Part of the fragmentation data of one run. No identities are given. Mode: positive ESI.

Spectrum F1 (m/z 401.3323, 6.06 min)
ion at 123.1199, 50; ion at 151.1475, 44; ion at 165.1251, 55; ion at 182.9552, 40; ion at 201.0751, 42; ion at 239.1267, 35; ion at 281.2473, 36; ion at 282.2494, 40; ion at 283.2643, 40; ion at 296.2962, 100; ion at 301.1125, 62; ion at 308.1456, 35; ion at 339.2632, 80; ion at 340.2981, 47; ion at 347.2159, 40; ion at 366.1445, 37; ion at 370.2263, 46; ion at 399.2099, 50

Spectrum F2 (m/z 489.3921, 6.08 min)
ion at 102.0715, 85; ion at 117.0731, 81; ion at 133.0900, 78; ion at 139.8817, 75; ion at 155.0971, 66; ion at 176.8565, 93; ion at 181.1027, 71; ion at 221.1195, 97; ion at 223.0985, 68; ion at 239.0928, 69; ion at 243.1438, 75; ion at 293.2125, 84; ion at 333.2356, 69; ion at 383.1505, 68; ion at 397.1649, 79; ion at 399.2894, 100; ion at 434.7701, 69; ion at 470.6551, 75

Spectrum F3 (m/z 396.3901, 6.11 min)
ion at 134.0988, 41; ion at 172.0624, 34; ion at 184.0686, 41; ion at 184.9877, 36; ion at 220.1639, 32; ion at 221.1470, 34; ion at 233.1759, 41; ion at 239.1144, 36; ion at 256.2044, 45; ion at 294.3689, 34; ion at 296.3033, 62; ion at 307.2556, 38; ion at 313.1964, 38; ion at 355.1459, 35; ion at 357.1513, 100; ion at 358.1542, 56; ion at 384.7709, 38; ion at 394.2807, 36

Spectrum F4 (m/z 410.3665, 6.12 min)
ion at 110.0546, 62; ion at 132.0993, 53; ion at 207.0245, 57; ion at 209.0509, 52; ion at 215.1367, 58; ion at 259.0727, 53; ion at 281.2405, 57; ion at 285.2293, 58; ion at 304.1485, 53; ion at 308.2924, 54; ion at 315.0551, 62; ion at 321.9482, 69; ion at 326.1250, 49; ion at 336.1992, 56; ion at 351.2040, 67; ion at 360.8028, 58; ion at 371.1615, 100; ion at 408.3144, 48

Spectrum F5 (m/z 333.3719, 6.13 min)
ion at 78.0419, 55; ion at 85.8672, 75; ion at 104.0635, 46; ion at 109.1006, 61; ion at 116.0590, 60; ion at 117.0710, 68; ion at 119.0838, 100; ion at 119.0998, 53; ion at 130.9991, 45; ion at 189.0232, 61; ion at 209.0825, 46; ion at 212.2345, 85; ion at 213.2349, 65; ion at 242.9763, 43; ion at 294.1299, 63; ion at 317.8516, 46; ion at 331.0741, 46; ion at 331.1808, 69

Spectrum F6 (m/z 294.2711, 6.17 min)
ion at 84.9091, 9; ion at 95.0493, 14; ion at 103.9071, 8; ion at 118.9212, 10; ion at 134.8279, 13; ion at 134.8856, 9; ion at 142.1264, 11; ion at 147.1158, 7; ion at 148.0756, 8; ion at 154.8344, 3; ion at 160.0554, 8; ion at 160.1333, 100; ion at 161.1380, 16; ion at 162.1391, 5; ion at 195.1178, 8; ion at 246.0130, 9; ion at 264.1482, 8; ion at 291.8781, 6

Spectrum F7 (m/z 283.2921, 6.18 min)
ion at 93.8598, 53; ion at 95.0861, 58; ion at 163.0704, 54; ion at 167.1101, 45; ion at 167.1487, 64; ion at 223.0894, 40; ion at 227.2279, 55; ion at 237.1887, 60; ion at 238.0599, 49; ion at 243.2398, 40; ion at 245.2239, 50; ion at 248.1306, 54; ion at 265.2605, 36; ion at 279.2350, 49; ion at 281.1036, 64; ion at 281.1785, 100; ion at 281.2371, 44; ion at 281.3072, 45

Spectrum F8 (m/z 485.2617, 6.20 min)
ion at 102.0674, 29; ion at 124.0824, 36; ion at 223.1343, 64; ion at 224.2233, 29; ion at 225.1511, 69; ion at 226.1538, 34; ion at 227.1890, 30; ion at 241.1526, 38; ion at 287.1857, 28; ion at 293.2397, 31; ion at 326.0530, 33; ion at 347.2010, 29; ion at 393.1614, 100; ion at 395.1590, 42; ion at 411.1689, 74; ion at 414.6721, 31; ion at 470.2967, 28; ion at 483.2881, 28

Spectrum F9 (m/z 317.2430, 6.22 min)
ion at 119.0841, 19; ion at 135.0105, 20; ion at 149.9339, 20; ion at 157.8552, 17; ion at 164.0783, 18; ion at 188.9056, 17; ion at 199.7623, 14; ion at 233.7536, 15; ion at 255.1384, 12; ion at 261.1844, 15; ion at 271.7706, 10; ion at 285.0344, 15; ion at 298.7242, 9; ion at 301.2022, 16; ion at 306.1611, 2; ion at 315.0974, 6; ion at 315.2249, 100; ion at 315.3447, 13

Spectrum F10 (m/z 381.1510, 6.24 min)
ion at 218.1123, 87; ion at 228.1048, 80; ion at 229.1519, 67; ion at 265.1389, 60; ion at 267.1745, 93; ion at 272.9924, 80; ion at 276.1083, 100; ion at 298.2463, 60; ion at 299.2473, 78; ion at 320.6641, 62; ion at 334.6866, 82; ion at 336.1991, 53; ion at 360.2322, 55; ion at 361.1921, 80; ion at 364.1747, 53; ion at 371.1803, 78; ion at 378.3339, 55; ion at 379.2130, 93

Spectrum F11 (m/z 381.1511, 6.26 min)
ion at 88.0737, 42; ion at 160.9934, 73; ion at 197.9915, 48; ion at 215.9868, 48; ion at 244.2186, 57; ion at 271.1669, 44; ion at 279.0856, 54; ion at 295.2674, 58; ion at 321.1809, 51; ion at 337.2069, 59; ion at 338.0991, 68; ion at 339.1537, 100; ion at 341.2385, 52; ion at 343.1895, 56; ion at 347.2640, 61; ion at 373.1996, 48; ion at 375.1319, 42; ion at 379.2479, 40

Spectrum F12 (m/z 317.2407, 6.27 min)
ion at 107.9645, 17; ion at 118.9234, 18; ion at 133.0855, 18; ion at 151.0951, 42; ion at 158.1003, 18; ion at 193.1023, 20; ion at 202.1771, 17; ion at 231.1686, 21; ion at 259.1463, 15; ion at 284.2588, 16; ion at 311.2378, 20; ion at 312.0036, 19; ion at 314.9667, 20; ion at 315.0232, 18; ion at 315.1044, 25; ion at 315.1433, 22; ion at 315.2268, 100; ion at 315.3447, 21

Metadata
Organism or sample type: Homo sapiens
MS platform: maXis
Run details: material: skin swab; clinical group: healthy; method: electrospray ionization (positive), C18 reverse phase, maXis Impact; extract: ethanol-water (1:1)
Project: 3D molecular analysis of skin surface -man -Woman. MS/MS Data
